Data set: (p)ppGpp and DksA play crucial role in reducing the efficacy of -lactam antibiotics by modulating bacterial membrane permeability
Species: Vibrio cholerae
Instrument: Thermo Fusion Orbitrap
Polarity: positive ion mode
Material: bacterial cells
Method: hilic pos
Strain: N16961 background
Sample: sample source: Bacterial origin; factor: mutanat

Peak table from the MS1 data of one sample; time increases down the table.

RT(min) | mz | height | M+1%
3.56 | 416.214 | 8.3e3 | -
3.56 | 883.460 | 8.1e3 | -
3.56 | 862.530 | 7.6e3 | -
3.56 | 210.076 | 6.2e3 | -
3.56 | 138.043 | 5.7e3 | -
3.56 | 523.289 | 5.4e3 | -
3.56 | 548.507 | 5.2e3 | -
3.56 | 869.483 | 5.0e3 | -
3.56 | 323.039 | 4.7e3 | -
3.56 | 175.002 | 4.4e3 | -
3.59 | 485.333 | 1.5e4 | -
3.59 | 202.147 | 1.1e4 | -
3.59 | 382.974 | 6.9e3 | -
3.59 | 306.300 | 5.0e3 | -
3.61 | 291.070 | 3.6e4 | -
3.61 | 380.976 | 1.6e4 | -
3.61 | 345.000 | 8.7e3 | -
3.61 | 365.003 | 7.8e3 | -
3.61 | 368.242 | 7.6e3 | -
3.61 | 901.431 | 7.4e3 | -
3.61 | 929.313 | 6.5e3 | -
3.61 | 514.865 | 5.8e3 | -
3.61 | 662.730 | 5.6e3 | -
3.61 | 911.342 | 5.4e3 | -
3.61 | 892.410 | 5.3e3 | -
3.61 | 502.265 | 5.3e3 | -
3.61 | 899.434 | 5.1e3 | -
3.61 | 925.319 | 5.1e3 | -
3.61 | 604.467 | 4.5e3 | -
3.61 | 992.102 | 4.3e3 | -
3.61 | 682.487 | 4.2e3 | -
3.61 | 146.081 | 4.2e3 | -
3.64 | 385.342 | 3.8e4 | 21
3.64 | 248.956 | 1.3e4 | -
3.64 | 242.139 | 1.3e4 | -
3.64 | 610.184 | 1.2e4 | -
3.64 | 267.072 | 8.3e3 | -
3.64 | 327.141 | 8.1e3 | -
3.64 | 889.452 | 6.7e3 | -
3.64 | 528.842 | 6.2e3 | -
3.64 | 530.839 | 6.2e3 | -
3.64 | 156.984 | 5.6e3 | -
3.64 | 891.449 | 4.9e3 | -
3.64 | 268.831 | 4.8e3 | -
3.67 | 308.243 | 3.1e4 | -
3.67 | 187.144 | 9.7e3 | -
3.67 | 354.226 | 7.8e3 | -
3.67 | 262.180 | 5.4e3 | -
3.67 | 451.173 | 4.5e3 | -
3.67 | 394.353 | 4.3e3 | -
3.67 | 524.307 | 4.3e3 | -
3.70 | 458.093 | 1.8e4 | -
3.70 | 263.100 | 1.1e4 | -
3.70 | 420.138 | 1.0e4 | -
3.70 | 349.733 | 6.5e3 | -
3.70 | 136.105 | 6.3e3 | -
3.70 | 221.138 | 4.5e3 | -
3.73 | 287.111 | 1.2e4 | -
3.73 | 684.203 | 1.0e4 | -
3.73 | 639.600 | 6.8e3 | -
3.73 | 216.159 | 6.2e3 | -
3.73 | 361.857 | 4.9e3 | -
3.73 | 603.658 | 4.9e3 | -
3.76 | 413.808 | 3.4e4 | -
3.76 | 543.702 | 8.0e3 | -
3.76 | 697.559 | 7.6e3 | -
3.76 | 635.606 | 7.6e3 | -
3.76 | 379.863 | 6.1e3 | -
3.76 | 467.168 | 5.0e3 | -
3.76 | 284.805 | 4.3e3 | -
3.79 | 211.995 | 3.5e4 | -
3.79 | 395.836 | 2.5e4 | -
3.79 | 182.079 | 1.7e4 | -
3.79 | 545.699 | 1.2e4 | -
3.79 | 153.041 | 1.2e4 | -
3.79 | 181.047 | 1.1e4 | -
3.79 | 197.115 | 9.0e3 | -
3.79 | 471.766 | 8.7e3 | -
3.79 | 364.897 | 7.1e3 | -
3.79 | 241.948 | 6.2e3 | -
3.79 | 489.738 | 6.2e3 | -
3.79 | 588.692 | 5.7e3 | -
3.79 | 98.060 | 5.6e3 | -
3.79 | 135.030 | 5.4e3 | -
3.79 | 200.023 | 5.1e3 | -
3.79 | 359.860 | 5.1e3 | -
3.79 | 398.143 | 4.7e3 | -
3.79 | 388.342 | 4.5e3 | -
3.82 | 258.170 | 3.8e4 | 14
3.82 | 488.927 | 2.0e4 | -
3.82 | 415.805 | 1.6e4 | -
3.82 | 563.670 | 1.5e4 | -
3.82 | 472.953 | 1.5e4 | -
3.82 | 627.187 | 1.5e4 | -
3.82 | 337.878 | 1.4e4 | -
3.82 | 334.112 | 1.2e4 | -
3.82 | 414.995 | 1.0e4 | -
3.82 | 695.561 | 9.6e3 | -
3.82 | 552.067 | 9.4e3 | -
3.82 | 622.816 | 7.9e3 | -
3.82 | 619.632 | 7.5e3 | -
3.82 | 549.694 | 7.3e3 | -
3.82 | 696.748 | 6.7e3 | -
3.82 | 381.860 | 6.3e3 | -
3.82 | 640.787 | 6.0e3 | -
3.82 | 282.279 | 5.9e3 | -
3.85 | 153.054 | 4.5e4 | -
3.85 | 325.088 | 3.9e4 | -
3.85 | 411.810 | 3.0e4 | -
3.85 | 397.834 | 2.5e4 | -
3.85 | 184.047 | 2.0e4 | -
3.85 | 490.924 | 1.7e4 | -
3.85 | 485.258 | 1.5e4 | -
3.85 | 547.696 | 1.4e4 | -
3.85 | 399.831 | 1.2e4 | -
3.85 | 566.044 | 1.2e4 | -
3.85 | 487.740 | 9.5e3 | -
3.85 | 263.945 | 8.5e3 | -
3.85 | 247.971 | 8.5e3 | -
3.85 | 469.769 | 7.2e3 | -
3.85 | 714.720 | 7.0e3 | -
3.85 | 438.829 | 6.8e3 | -
3.85 | 377.831 | 6.0e3 | -
3.85 | 712.722 | 5.8e3 | -
3.85 | 364.342 | 4.9e3 | -
3.85 | 568.042 | 4.7e3 | -
3.85 | 417.803 | 4.6e3 | -
3.85 | 514.759 | 4.4e3 | -
3.85 | 677.590 | 4.2e3 | -
3.85 | 341.873 | 4.2e3 | -
3.88 | 155.068 | 3.0e4 | -
3.88 | 191.010 | 2.9e4 | -
3.88 | 154.084 | 2.3e4 | -
3.88 | 210.062 | 1.7e4 | -
3.88 | 339.875 | 1.2e4 | -
3.88 | 306.117 | 1.2e4 | -
3.88 | 236.157 | 7.4e3 | -
3.88 | 202.013 | 7.1e3 | -
3.88 | 375.834 | 6.5e3 | -
3.88 | 342.059 | 6.0e3 | -
3.88 | 624.813 | 5.6e3 | -
3.88 | 620.819 | 5.4e3 | -
3.88 | 422.856 | 5.4e3 | -
3.88 | 531.722 | 5.3e3 | -
3.88 | 698.746 | 5.0e3 | -
3.88 | 424.853 | 5.0e3 | -
3.91 | 210.110 | 3.5e4 | -
3.91 | 248.018 | 2.2e4 | -
3.91 | 550.070 | 1.6e4 | -
3.91 | 561.673 | 1.5e4 | -
3.91 | 257.943 | 1.3e4 | -
3.91 | 474.951 | 1.2e4 | -
3.91 | 167.068 | 8.8e3 | -
3.91 | 637.603 | 8.2e3 | -
3.91 | 621.629 | 7.5e3 | -
3.91 | 166.036 | 6.4e3 | -
3.91 | 221.018 | 6.4e3 | -
3.91 | 473.764 | 6.2e3 | -
3.91 | 564.857 | 6.2e3 | -
3.91 | 351.330 | 5.7e3 | -
3.91 | 258.974 | 5.5e3 | -
3.91 | 293.153 | 5.5e3 | -
3.91 | 159.113 | 5.4e3 | -
3.91 | 447.242 | 5.2e3 | -
3.91 | 133.086 | 5.1e3 | -
3.91 | 636.792 | 4.2e3 | -
3.94 | 168.052 | 4.1e4 | -
3.94 | 219.003 | 1.3e4 | -
3.94 | 638.790 | 8.1e3 | -
3.94 | 381.217 | 7.4e3 | -
3.94 | 529.725 | 7.4e3 | -
3.94 | 572.718 | 6.7e3 | -
3.97 | 414.215 | 3.0e4 | -
3.97 | 434.313 | 2.8e4 | -
3.97 | 156.052 | 1.3e4 | -
3.97 | 140.057 | 1.0e4 | -
3.97 | 559.676 | 7.7e3 | -
3.97 | 485.743 | 7.2e3 | -
3.97 | 565.668 | 7.1e3 | -
3.97 | 180.063 | 6.4e3 | -
3.97 | 693.564 | 5.8e3 | -
3.97 | 527.728 | 4.6e3 | -
4.00 | 243.183 | 1.8e4 | -
4.00 | 292.994 | 1.7e4 | -
4.00 | 81.053 | 9.7e3 | -
4.00 | 137.133 | 9.2e3 | -
4.00 | 485.359 | 5.7e3 | -
4.00 | 510.328 | 5.2e3 | -
4.00 | 605.655 | 5.2e3 | -
4.00 | 235.190 | 5.1e3 | -
4.00 | 134.063 | 4.5e3 | -
4.03 | 292.220 | 8.6e3 | -
4.03 | 323.299 | 6.9e3 | -
4.03 | 578.317 | 5.9e3 | -
4.03 | 218.154 | 5.6e3 | -
4.03 | 326.254 | 4.5e3 | -
4.03 | 438.379 | 4.5e3 | -
4.03 | 322.180 | 4.4e3 | -
4.06 | 297.240 | 1.4e4 | -
4.06 | 366.926 | 8.4e3 | -
